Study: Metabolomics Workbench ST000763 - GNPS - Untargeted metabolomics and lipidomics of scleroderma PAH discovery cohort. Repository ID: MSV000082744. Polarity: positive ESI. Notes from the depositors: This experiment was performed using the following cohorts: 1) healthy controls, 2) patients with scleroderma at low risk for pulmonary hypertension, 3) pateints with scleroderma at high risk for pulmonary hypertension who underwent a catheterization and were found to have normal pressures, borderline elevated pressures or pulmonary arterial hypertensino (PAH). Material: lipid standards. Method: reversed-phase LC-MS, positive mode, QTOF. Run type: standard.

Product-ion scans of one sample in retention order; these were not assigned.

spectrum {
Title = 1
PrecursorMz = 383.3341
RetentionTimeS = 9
MZ|Abundance
383.333|1.00
130.932|0.41
322.981|0.27
260.966|0.19
172.980|0.15
201.056|0.15
174.923|0.15
158.995|0.14
216.978|0.13
201.008|0.12
112.919|0.09
100.114|0.09
190.987|0.07
172.939|0.07
262.986|0.06
154.930|0.06
234.989|0.06
278.981|0.06
200.940|0.06
325.217|0.05
262.904|0.05
322.942|0.04
278.972|0.03
215.034|0.03
172.970|0.03
158.959|0.03
59.062|0.02
322.955|0.02
}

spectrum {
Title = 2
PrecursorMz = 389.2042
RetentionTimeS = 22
MZ|Abundance
88.114|1.00
389.203|0.68
344.989|0.20
262.984|0.15
186.996|0.14
269.000|0.13
246.953|0.11
104.992|0.08
345.011|0.05
102.127|0.05
225.089|0.05
88.077|0.05
253.025|0.05
329.020|0.04
225.055|0.03
328.968|0.03
372.231|0.03
307.122|0.03
306.972|0.02
307.108|0.02
164.920|0.02
135.004|0.02
128.953|0.02
258.962|0.02
225.019|0.02
202.968|0.02
329.054|0.02
180.976|0.02
}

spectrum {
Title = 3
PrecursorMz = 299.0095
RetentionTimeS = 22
MZ|Abundance
135.003|1.00
299.011|0.90
104.999|0.14
217.099|0.02
}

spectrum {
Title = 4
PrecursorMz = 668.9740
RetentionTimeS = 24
MZ|Abundance
268.999|1.00
668.967|0.91
433.002|0.73
186.997|0.34
433.026|0.10
104.992|0.09
586.981|0.07
422.956|0.03
}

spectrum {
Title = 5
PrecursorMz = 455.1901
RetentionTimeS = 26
MZ|Abundance
392.946|1.00
455.189|0.98
334.942|0.75
395.004|0.54
156.983|0.27
394.874|0.26
394.959|0.21
247.040|0.17
410.956|0.16
374.889|0.15
350.883|0.15
293.964|0.14
200.891|0.11
69.051|0.09
394.896|0.05
350.978|0.05
}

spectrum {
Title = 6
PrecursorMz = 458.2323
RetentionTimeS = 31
MZ|Abundance
440.026|1.00
413.168|0.73
353.996|0.22
}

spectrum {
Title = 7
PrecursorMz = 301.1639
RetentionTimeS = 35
MZ|Abundance
180.978|1.00
240.907|0.15
241.039|0.15
}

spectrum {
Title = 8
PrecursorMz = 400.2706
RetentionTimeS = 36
MZ|Abundance
100.114|1.00
88.114|0.42
340.094|0.26
337.973|0.26
88.079|0.20
339.963|0.19
180.978|0.14
83.091|0.13
74.099|0.10
}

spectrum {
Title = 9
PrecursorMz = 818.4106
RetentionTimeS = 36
MZ|Abundance
415.211|1.00
432.238|0.53
818.407|0.33
387.184|0.26
404.206|0.18
119.085|0.11
281.132|0.04
267.122|0.04
105.071|0.03
397.201|0.03
135.078|0.02
281.099|0.01
121.067|0.01
295.112|0.01
147.070|0.01
}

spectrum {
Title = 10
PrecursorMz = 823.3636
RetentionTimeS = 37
MZ|Abundance
437.193|1.00
409.164|0.33
823.372|0.28
}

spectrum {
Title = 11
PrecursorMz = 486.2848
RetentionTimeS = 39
MZ|Abundance
486.286|1.00
100.114|0.23
387.180|0.11
105.070|0.04
83.088|0.03
267.126|0.02
441.205|0.01
55.056|0.01
121.069|0.01
147.063|0.01
}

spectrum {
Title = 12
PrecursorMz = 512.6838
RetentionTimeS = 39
MZ|Abundance
327.207|1.00
133.085|0.22
89.062|0.19
97.081|0.13
177.117|0.13
495.392|0.12
119.084|0.08
98.096|0.07
283.171|0.04
57.071|0.03
81.068|0.03
}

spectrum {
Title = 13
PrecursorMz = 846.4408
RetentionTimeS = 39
MZ|Abundance
415.212|1.00
432.238|0.41
846.440|0.25
119.086|0.11
281.140|0.05
135.081|0.02
460.264|0.02
295.119|0.02
}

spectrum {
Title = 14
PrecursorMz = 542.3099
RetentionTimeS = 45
MZ|Abundance
542.303|1.00
100.114|0.12
482.045|0.05
}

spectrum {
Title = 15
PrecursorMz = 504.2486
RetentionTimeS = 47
MZ|Abundance
504.251|1.00
100.113|0.22
443.984|0.02
417.221|0.02
355.957|0.02
88.080|0.02
424.368|0.01
83.088|0.01
136.080|0.01
88.115|0.01
}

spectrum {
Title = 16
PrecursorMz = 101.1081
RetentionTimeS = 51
MZ|Abundance
101.112|1.00
84.090|0.36
59.063|0.27
56.061|0.24
55.058|0.16
60.047|0.04
83.088|0.04
54.044|0.01
59.083|0.01
53.042|0.01
}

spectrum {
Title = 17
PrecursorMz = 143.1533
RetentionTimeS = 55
MZ|Abundance
143.154|1.00
59.062|0.13
60.051|0.07
84.083|0.07
101.105|0.05
}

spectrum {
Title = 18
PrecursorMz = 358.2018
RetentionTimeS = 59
MZ|Abundance
341.092|1.00
256.965|0.16
358.198|0.11
152.060|0.09
247.048|0.09
229.039|0.07
165.069|0.05
265.069|0.04
196.915|0.04
228.096|0.03
205.085|0.03
98.977|0.03
91.054|0.02
215.026|0.02
313.136|0.02
149.014|0.01
}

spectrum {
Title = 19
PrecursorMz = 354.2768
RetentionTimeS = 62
MZ|Abundance
88.113|1.00
354.277|0.55
88.078|0.21
267.170|0.14
98.984|0.07
211.111|0.06
155.046|0.04
}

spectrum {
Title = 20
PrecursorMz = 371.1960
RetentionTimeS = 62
MZ|Abundance
289.152|1.00
59.060|0.20
289.171|0.17
128.953|0.04
}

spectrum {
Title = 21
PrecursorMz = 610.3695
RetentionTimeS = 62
MZ|Abundance
610.373|1.00
184.071|0.30
355.071|0.21
281.047|0.05
267.169|0.02
}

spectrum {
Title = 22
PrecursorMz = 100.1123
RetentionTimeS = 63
MZ|Abundance
55.058|1.00
100.115|0.84
83.087|0.76
53.042|0.04
67.057|0.01
54.000|0.01
}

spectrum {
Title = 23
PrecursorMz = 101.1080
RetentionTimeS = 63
MZ|Abundance
101.111|1.00
84.090|0.44
56.059|0.28
59.064|0.27
55.055|0.22
82.979|0.17
59.074|0.13
62.966|0.10
64.964|0.02
}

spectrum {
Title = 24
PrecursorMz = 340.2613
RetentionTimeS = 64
MZ|Abundance
74.099|1.00
340.261|0.43
100.113|0.06
98.975|0.04
99.045|0.04
98.985|0.01
}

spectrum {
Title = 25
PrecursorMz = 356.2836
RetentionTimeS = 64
MZ|Abundance
356.279|1.00
89.119|0.57
88.114|0.37
251.906|0.21
90.087|0.16
209.059|0.10
88.075|0.09
235.934|0.05
}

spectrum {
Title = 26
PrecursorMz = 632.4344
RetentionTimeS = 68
MZ|Abundance
366.276|1.00
100.114|0.25
267.169|0.12
573.288|0.07
399.173|0.06
211.111|0.05
533.262|0.05
265.104|0.05
365.138|0.04
632.440|0.03
155.041|0.03
399.193|0.03
354.250|0.03
119.082|0.02
279.098|0.02
98.988|0.02
265.118|0.02
155.051|0.01
399.186|0.01
88.112|0.01
}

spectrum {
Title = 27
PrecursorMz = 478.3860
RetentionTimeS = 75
MZ|Abundance
478.384|1.00
88.114|0.38
330.892|0.14
88.077|0.11
281.056|0.10
295.978|0.07
}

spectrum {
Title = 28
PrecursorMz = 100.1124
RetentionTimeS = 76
MZ|Abundance
55.058|1.00
100.114|0.80
83.087|0.75
53.042|0.03
}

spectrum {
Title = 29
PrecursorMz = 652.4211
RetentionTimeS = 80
MZ|Abundance
652.415|1.00
184.071|0.31
}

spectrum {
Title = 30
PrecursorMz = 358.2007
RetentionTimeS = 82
MZ|Abundance
341.095|1.00
256.958|0.18
256.973|0.11
295.980|0.07
196.919|0.03
167.086|0.03
165.066|0.01
98.974|0.01
}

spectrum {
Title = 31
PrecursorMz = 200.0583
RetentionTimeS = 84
MZ|Abundance
98.976|1.00
158.996|0.07
}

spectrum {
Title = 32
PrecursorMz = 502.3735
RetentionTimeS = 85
MZ|Abundance
502.380|1.00
485.352|0.57
359.201|0.28
291.231|0.07
165.094|0.07
247.205|0.05
133.086|0.05
359.224|0.04
177.107|0.03
}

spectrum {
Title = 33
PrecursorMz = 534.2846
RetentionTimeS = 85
MZ|Abundance
534.283|1.00
489.239|0.49
105.070|0.16
249.108|0.04
}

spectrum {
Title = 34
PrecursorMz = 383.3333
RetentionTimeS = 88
MZ|Abundance
383.333|1.00
130.931|0.19
172.982|0.18
322.967|0.14
262.979|0.13
172.945|0.11
218.904|0.11
260.964|0.10
322.994|0.10
174.922|0.09
88.117|0.08
278.974|0.07
365.327|0.07
341.186|0.07
216.973|0.07
301.150|0.06
282.142|0.06
112.922|0.06
218.919|0.05
190.991|0.05
323.166|0.05
284.159|0.05
180.977|0.05
234.981|0.04
262.939|0.04
256.998|0.04
59.062|0.04
98.977|0.04
}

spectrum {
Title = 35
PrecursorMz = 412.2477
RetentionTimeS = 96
MZ|Abundance
412.248|1.00
100.113|0.75
83.089|0.11
325.289|0.09
274.936|0.07
351.898|0.05
55.057|0.04
251.011|0.04
245.963|0.04
351.838|0.03
247.902|0.03
351.921|0.02
222.893|0.02
88.111|0.01
349.916|0.01
264.948|0.01
}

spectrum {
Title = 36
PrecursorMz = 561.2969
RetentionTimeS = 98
MZ|Abundance
561.295|1.00
501.102|0.13
59.063|0.11
334.911|0.11
}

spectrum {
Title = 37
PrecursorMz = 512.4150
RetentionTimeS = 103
MZ|Abundance
184.073|1.00
185.077|0.48
512.413|0.42
186.078|0.39
327.201|0.19
494.361|0.14
495.393|0.12
133.089|0.07
125.002|0.06
327.289|0.05
86.099|0.05
166.067|0.03
492.348|0.02
127.006|0.02
177.112|0.02
89.059|0.02
104.110|0.02
}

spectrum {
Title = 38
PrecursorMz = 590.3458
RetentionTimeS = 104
MZ|Abundance
590.345|1.00
532.341|0.78
473.252|0.44
572.146|0.21
530.176|0.20
532.367|0.18
88.114|0.14
510.450|0.11
503.241|0.09
573.394|0.07
88.077|0.06
146.983|0.06
530.196|0.04
327.286|0.03
530.033|0.02
503.270|0.02
}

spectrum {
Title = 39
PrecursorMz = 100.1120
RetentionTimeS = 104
MZ|Abundance
55.058|1.00
100.114|0.75
83.087|0.71
53.043|0.04
}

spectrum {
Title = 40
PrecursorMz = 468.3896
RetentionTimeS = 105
MZ|Abundance
468.396|1.00
451.360|0.29
283.177|0.11
133.094|0.04
}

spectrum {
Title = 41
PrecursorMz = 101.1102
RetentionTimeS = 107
MZ|Abundance
101.110|1.00
84.090|0.27
59.063|0.24
56.060|0.20
55.059|0.10
83.087|0.03
60.049|0.02
55.071|0.01
54.045|0.01
}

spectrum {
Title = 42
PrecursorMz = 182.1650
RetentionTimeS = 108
MZ|Abundance
98.976|1.00
122.985|0.89
99.094|0.80
164.127|0.52
59.069|0.15
}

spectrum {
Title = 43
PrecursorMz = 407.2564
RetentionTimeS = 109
MZ|Abundance
222.880|1.00
155.012|0.56
282.053|0.51
286.911|0.48
362.962|0.31
178.891|0.22
300.967|0.21
286.931|0.14
199.016|0.11
152.914|0.10
362.978|0.08
346.878|0.08
240.894|0.06
240.907|0.06
218.884|0.06
}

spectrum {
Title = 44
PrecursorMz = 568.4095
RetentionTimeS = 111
MZ|Abundance
510.356|1.00
184.074|0.14
568.408|0.13
492.344|0.06
104.107|0.02
}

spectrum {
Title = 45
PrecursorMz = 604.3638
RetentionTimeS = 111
MZ|Abundance
517.261|1.00
88.120|0.86
88.075|0.21
}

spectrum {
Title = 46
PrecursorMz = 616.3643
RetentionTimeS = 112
MZ|Abundance
616.365|1.00
517.255|0.14
534.352|0.10
100.113|0.08
517.280|0.05
451.213|0.05
554.323|0.03
119.084|0.02
263.128|0.02
532.330|0.01
55.056|0.01
}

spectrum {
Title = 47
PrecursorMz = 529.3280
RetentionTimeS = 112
MZ|Abundance
529.328|1.00
492.344|0.17
499.794|0.15
104.109|0.12
192.962|0.03
489.225|0.03
445.202|0.03
492.273|0.02
86.097|0.02
184.074|0.01
492.298|0.01
445.220|0.01
327.286|0.01
240.095|0.01
327.303|0.01
}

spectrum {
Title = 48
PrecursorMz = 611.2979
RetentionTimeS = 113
MZ|Abundance
611.296|1.00
549.299|0.35
512.371|0.22
511.352|0.13
493.280|0.13
548.301|0.07
104.110|0.05
356.075|0.04
510.353|0.04
281.048|0.04
136.930|0.02
433.205|0.02
}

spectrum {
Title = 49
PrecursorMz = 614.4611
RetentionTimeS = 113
MZ|Abundance
532.338|1.00
614.460|0.85
473.265|0.42
451.221|0.27
100.113|0.10
554.313|0.10
552.305|0.04
104.107|0.03
327.294|0.03
516.367|0.02
583.292|0.02
203.010|0.02
429.237|0.02
288.042|0.02
146.980|0.02
511.221|0.02
83.088|0.01
511.248|0.01
583.325|0.01
}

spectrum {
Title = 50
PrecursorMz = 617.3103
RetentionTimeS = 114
MZ|Abundance
617.309|1.00
532.337|0.88
473.261|0.51
518.265|0.25
451.209|0.15
517.251|0.11
104.109|0.09
532.369|0.09
100.108|0.06
532.307|0.06
473.286|0.05
}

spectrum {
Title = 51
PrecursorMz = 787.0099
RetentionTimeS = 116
MZ|Abundance
532.339|1.00
787.016|0.31
473.264|0.26
533.352|0.03
327.292|0.02
104.107|0.02
474.268|0.02
}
